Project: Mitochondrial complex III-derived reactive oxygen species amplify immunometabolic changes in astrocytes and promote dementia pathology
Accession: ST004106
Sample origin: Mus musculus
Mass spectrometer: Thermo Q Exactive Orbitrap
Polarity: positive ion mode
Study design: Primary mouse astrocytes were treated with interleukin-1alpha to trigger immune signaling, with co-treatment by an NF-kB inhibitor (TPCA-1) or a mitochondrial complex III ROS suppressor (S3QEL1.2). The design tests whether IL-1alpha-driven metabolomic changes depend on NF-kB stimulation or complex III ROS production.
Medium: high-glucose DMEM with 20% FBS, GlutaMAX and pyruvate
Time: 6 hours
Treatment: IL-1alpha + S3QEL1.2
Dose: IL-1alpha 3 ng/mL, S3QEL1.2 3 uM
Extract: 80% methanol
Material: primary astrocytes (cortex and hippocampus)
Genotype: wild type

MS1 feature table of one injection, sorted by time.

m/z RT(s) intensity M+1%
135.003 481 1.7e5 -
195.011 481 1.3e5 -
307.025 481 1.0e5 24
238.035 481 1.0e5 -
339.132 481 7.6e4 -
166.107 481 4.8e4 -
164.930 481 4.7e4 -
314.970 481 4.5e4 -
366.049 481 4.2e4 -
235.004 481 3.7e4 -
263.027 482 1.2e5 -
265.051 482 7.6e4 -
295.063 482 7.5e4 -
158.117 482 7.1e4 -
164.037 482 6.8e4 -
359.017 482 5.2e4 -
230.087 482 4.6e4 -
367.033 482 4.4e4 -
273.993 482 3.4e4 -
309.041 482 3.3e4 -
130.086 483 5.0e5 8
243.983 483 6.7e4 -
184.062 483 5.8e4 -
362.085 483 5.3e4 -
339.052 483 4.9e4 -
227.087 483 3.5e4 -
146.027 483 3.2e4 -
157.061 485 6.2e4 -
262.977 485 3.6e4 -
228.097 486 5.4e4 -
143.081 487 6.6e4 -
155.081 487 6.0e4 -
334.072 487 5.0e4 -
74.096 488 3.0e5 6
158.081 488 7.7e4 -
202.056 488 7.1e4 -
162.112 488 3.7e4 -
304.061 490 1.1e5 19
185.059 491 7.7e4 -
165.045 491 7.4e4 -
366.099 491 4.8e4 -
320.035 491 4.5e4 -
181.014 492 8.1e4 -
282.079 493 5.6e4 -
98.060 493 4.4e4 -
341.104 493 3.6e4 -
196.004 495 4.9e5 -
175.119 495 4.8e5 5
147.113 495 2.9e5 -
146.165 495 2.9e5 -
181.028 495 2.8e5 -
197.001 495 2.6e5 -
200.076 495 1.9e5 -
279.058 495 1.8e5 -
222.059 495 1.6e5 -
94.045 495 1.4e5 -
260.097 495 1.4e5 -
224.088 495 1.3e5 -
240.027 495 1.2e5 -
307.062 495 1.1e5 31
118.078 495 9.1e4 -
275.053 495 8.1e4 -
142.035 495 7.8e4 -
322.109 495 7.5e4 -
421.127 495 7.2e4 -
377.093 495 6.9e4 -
118.095 495 6.5e4 -
244.129 495 6.3e4 -
399.145 495 5.3e4 -
166.048 495 5.2e4 -
115.086 495 5.0e4 -
237.030 495 5.0e4 -
218.087 495 4.6e4 -
474.214 495 4.6e4 -
114.558 495 4.4e4 -
185.046 495 4.1e4 -
140.002 495 3.8e4 -
223.059 495 3.7e4 -
291.084 495 3.5e4 -
364.120 495 3.2e4 -
323.093 495 3.1e4 -
317.155 496 4.6e5 24
118.090 496 4.4e5 11
162.050 496 2.5e5 -
339.137 496 1.3e5 -
222.108 496 7.6e4 -
478.185 496 7.0e4 35
301.040 496 5.8e4 -
320.085 496 5.2e4 -
456.203 496 4.7e4 -
375.145 496 4.5e4 -
298.053 496 3.8e4 -
535.244 496 3.6e4 -
118.092 497 1.8e5 -
320.142 497 1.6e5 20
119.016 497 1.3e5 -
118.093 497 1.2e5 -
118.094 497 9.2e4 -
355.111 497 7.3e4 -
136.043 497 6.9e4 -
124.076 497 5.4e4 -
224.056 497 3.5e4 -
187.107 497 3.2e4 -
630.340 497 3.2e4 -
374.213 498 2.9e5 31
298.161 498 2.7e5 22
396.195 498 1.5e5 28
361.119 498 1.2e5 -
418.177 498 8.5e4 -
419.179 498 4.0e4 -
243.107 498 4.0e4 -
96.081 499 1.3e5 -
270.148 499 4.2e4 -
202.122 499 3.3e4 -
372.197 501 2.1e5 33
156.102 501 1.9e5 -
394.179 501 1.8e5 24
197.001 501 1.8e5 -
315.139 501 1.8e5 20
198.087 501 1.7e5 -
286.033 501 1.6e5 -
219.097 501 1.4e5 -
245.149 501 8.5e4 -
263.135 501 7.3e4 -
416.161 501 6.8e4 -
184.073 501 6.8e4 -
241.079 501 6.3e4 -
168.077 501 5.1e4 -
234.027 501 4.9e4 -
375.077 501 4.7e4 -
353.095 501 4.1e4 -
70.065 502 2.9e5 -
192.074 502 1.5e5 -
296.145 502 1.2e5 -
160.097 502 8.0e4 -
337.121 502 7.0e4 -
171.090 502 6.7e4 -
392.164 502 5.1e4 -
306.080 502 4.8e4 -
252.082 502 4.6e4 -
164.092 502 4.5e4 -
163.053 502 4.0e4 -
318.127 502 4.0e4 -
98.071 502 3.9e4 -
284.098 502 3.8e4 -
266.059 502 3.8e4 -
239.087 503 4.3e5 11
160.034 503 1.0e5 -
198.061 503 8.9e4 -
370.182 503 7.4e4 -
109.076 503 3.9e4 -
157.097 504 1.7e5 -
261.069 504 1.1e5 -
137.071 504 6.7e4 -
204.142 504 4.6e4 -
116.077 504 4.5e4 -
408.158 504 3.3e4 -
313.124 504 3.3e4 -
364.070 506 3.8e4 -
242.062 506 3.6e4 -
97.076 507 6.2e4 -
329.119 507 5.6e4 -
209.078 507 5.0e4 -
406.143 507 4.9e4 -
139.086 507 4.0e4 -
308.108 507 3.8e4 -
220.043 507 3.5e4 -
384.161 507 3.1e4 -
203.139 508 4.6e5 -
167.055 508 8.7e4 -
332.106 508 7.4e4 -
288.029 508 5.6e4 -
328.160 508 5.4e4 -
180.109 508 5.2e4 -
310.124 508 4.4e4 -
139.988 508 3.7e4 -
186.076 508 3.7e4 -
373.083 508 3.2e4 -
231.170 508 3.2e4 -
253.066 509 2.1e5 -
158.092 509 1.1e5 -
243.095 509 6.3e4 -
174.013 509 5.8e4 -
221.113 509 4.7e4 -
145.097 509 3.5e4 -
201.073 509 3.4e4 -
267.049 509 3.3e4 -
141.066 511 2.5e5 -
235.066 511 2.2e5 12
294.093 511 1.8e5 23
204.086 511 8.2e4 -
258.991 511 4.3e4 -
255.064 511 3.8e4 -
202.994 511 3.3e4 -
209.052 512 1.6e5 10
257.048 512 7.2e4 -
107.967 513 1.1e5 -
148.993 513 6.0e4 -
168.025 513 4.0e4 -
175.022 515 4.5e4 -
265.051 516 1.1e5 22
275.048 516 7.9e4 -
316.025 516 5.5e4 -
294.043 516 5.0e4 -
309.041 516 3.5e4 -
206.027 517 4.3e5 12
223.041 517 1.5e5 23
263.027 517 1.0e5 20
243.983 517 6.6e4 -
267.031 517 3.3e4 -
222.000 517 3.3e4 -
247.003 518 2.5e5 15
312.110 518 1.0e5 -
135.055 518 5.0e4 -
348.038 518 4.9e4 -
306.028 518 4.9e4 -
262.977 518 3.6e4 -
389.015 518 3.2e4 -
329.006 520 7.2e4 -
164.930 520 4.8e4 -
311.020 520 3.7e4 -
117.102 520 3.3e4 -
334.092 521 3.8e4 -
155.045 522 8.7e4 -
196.097 522 8.4e4 -
183.974 522 5.2e4 -
244.129 522 3.7e4 -
128.953 524 1.2e5 -
162.104 524 9.3e4 -
189.123 525 2.3e5 10
152.082 525 5.2e4 -
367.046 525 4.5e4 -
146.081 526 2.9e5 9
130.050 526 1.5e5 -
369.213 526 1.3e5 -
427.054 526 3.2e4 -
189.087 527 4.3e5 7
260.196 527 2.0e5 16
88.076 527 6.8e4 -
171.076 527 5.0e4 -
176.164 527 3.8e4 -
241.227 527 3.4e4 -
211.069 529 3.3e5 -
285.043 529 3.0e5 15
134.081 529 2.0e5 -
163.109 529 1.0e5 -
184.094 529 5.8e4 -
368.056 529 4.2e4 -
164.143 529 3.9e4 -
328.082 529 3.9e4 -
105.042 530 4.7e5 -
301.016 530 7.1e4 -
172.060 530 6.2e4 -
257.124 530 3.3e4 -
104.102 531 2.7e5 -
406.095 531 7.0e4 -
384.080 531 4.2e4 -
202.994 531 3.8e4 -
235.080 531 3.1e4 -
104.103 532 5.1e5 -
105.104 532 2.8e5 -
182.072 532 2.1e5 -
182.069 532 6.7e4 -
138.066 532 3.6e4 -
226.045 533 3.2e5 11
304.087 533 3.1e5 16
587.169 533 1.5e5 -
327.079 533 1.3e5 -
164.070 533 1.3e5 -
164.067 533 1.2e5 -
149.071 533 7.3e4 -
158.096 533 6.8e4 -
504.072 533 4.1e4 -
108.044 533 3.6e4 -
386.077 533 3.4e4 -
610.160 533 3.2e4 -
305.098 535 4.6e5 21
148.114 535 1.7e5 -
182.088 535 1.7e5 -
482.090 535 1.6e5 27
182.092 535 1.3e5 -
445.146 535 9.1e4 44
280.139 535 9.0e4 -
342.043 535 7.7e4 -
123.074 535 5.7e4 -
383.103 535 5.1e4 -
147.117 535 4.8e4 -
116.143 535 4.6e4 -
160.076 535 4.5e4 -
685.132 535 4.2e4 -
268.110 535 3.7e4 -
182.061 535 3.5e4 -
528.104 535 3.4e4 -
243.183 536 4.3e5 9
221.186 536 3.2e5 11
270.202 536 1.5e5 -
207.206 536 1.3e5 -
286.053 536 7.7e4 -
426.150 536 3.8e4 -
112.039 536 3.1e4 -
118.065 537 3.6e5 10
183.078 537 1.5e5 -
444.135 537 9.2e4 -
137.059 537 7.4e4 -
186.043 537 5.0e4 -
91.054 537 4.3e4 -
302.120 537 4.3e4 -
144.081 537 4.2e4 -
323.081 537 3.6e4 -
791.222 537 3.4e4 -
261.144 538 3.1e5 10
647.177 538 9.7e4 55
165.058 538 8.2e4 -
121.065 538 8.1e4 -
768.230 538 7.2e4 58
165.059 538 4.6e4 -
198.097 538 3.8e4 -
486.139 538 3.5e4 -
166.058 540 4.3e5 7
413.083 540 2.0e5 -
391.101 540 1.4e5 -
564.176 540 1.2e5 -
588.173 540 9.8e4 -
386.110 540 8.3e4 -
127.039 540 7.3e4 -
107.049 540 5.1e4 -
412.086 540 5.0e4 -
526.125 540 4.5e4 -
134.060 540 4.2e4 -
390.104 540 4.0e4 -
649.155 540 3.6e4 -
536.165 540 3.5e4 -
407.075 540 3.5e4 -
467.119 540 3.3e4 -
293.071 540 3.2e4 61
184.045 541 3.7e5 -
124.024 541 3.5e5 10
196.004 541 3.3e5 -
217.154 541 2.2e5 9
197.001 541 1.5e5 -
144.102 541 1.5e5 -
264.071 541 1.4e5 -
165.048 541 9.0e4 -
260.074 541 8.8e4 -
395.098 541 3.9e4 42
144.048 542 4.8e5 -
203.052 542 1.8e5 -
173.092 542 1.5e5 -
277.089 542 7.2e4 -
429.057 542 6.9e4 -
206.102 542 6.4e4 -
324.092 542 4.1e4 -
250.079 542 3.5e4 -
152.082 542 3.4e4 -
228.097 543 4.4e5 11
266.109 543 5.7e4 -
466.117 545 9.7e4 -
244.094 545 6.3e4 -
156.102 545 4.6e4 -
295.128 545 4.4e4 -
161.092 546 7.6e4 -
187.036 546 4.4e4 -
306.085 546 4.2e4 -
388.057 546 4.0e4 -
208.025 546 3.5e4 -
357.212 548 6.0e4 -
177.087 550 1.3e5 -
176.139 551 4.7e5 7
361.083 551 1.6e5 19
118.082 551 7.3e4 -
223.041 551 5.4e4 -
152.037 551 4.9e4 -
244.129 551 4.8e4 -
143.081 551 4.4e4 -
157.061 552 1.1e5 -
171.090 552 6.5e4 -
126.102 552 5.0e4 -
386.129 554 3.8e4 -
304.050 555 6.7e4 -
378.132 555 3.3e4 -
112.076 556 5.5e4 -
87.044 556 3.8e4 -
165.043 556 3.3e4 -
263.023 556 3.2e4 -
300.991 557 4.9e4 -
219.071 557 3.6e4 -
132.065 559 1.9e5 -
210.100 559 1.6e5 -
203.102 559 4.8e4 -
241.041 559 3.5e4 -
363.099 560 4.0e5 18
203.015 560 2.2e5 -
147.076 560 2.1e5 -
282.068 560 2.0e5 13
213.063 560 9.3e4 -
221.042 560 5.7e4 -
100.112 560 5.1e4 -
247.078 560 4.6e4 -
129.102 560 4.2e4 -
379.155 560 3.6e4 -
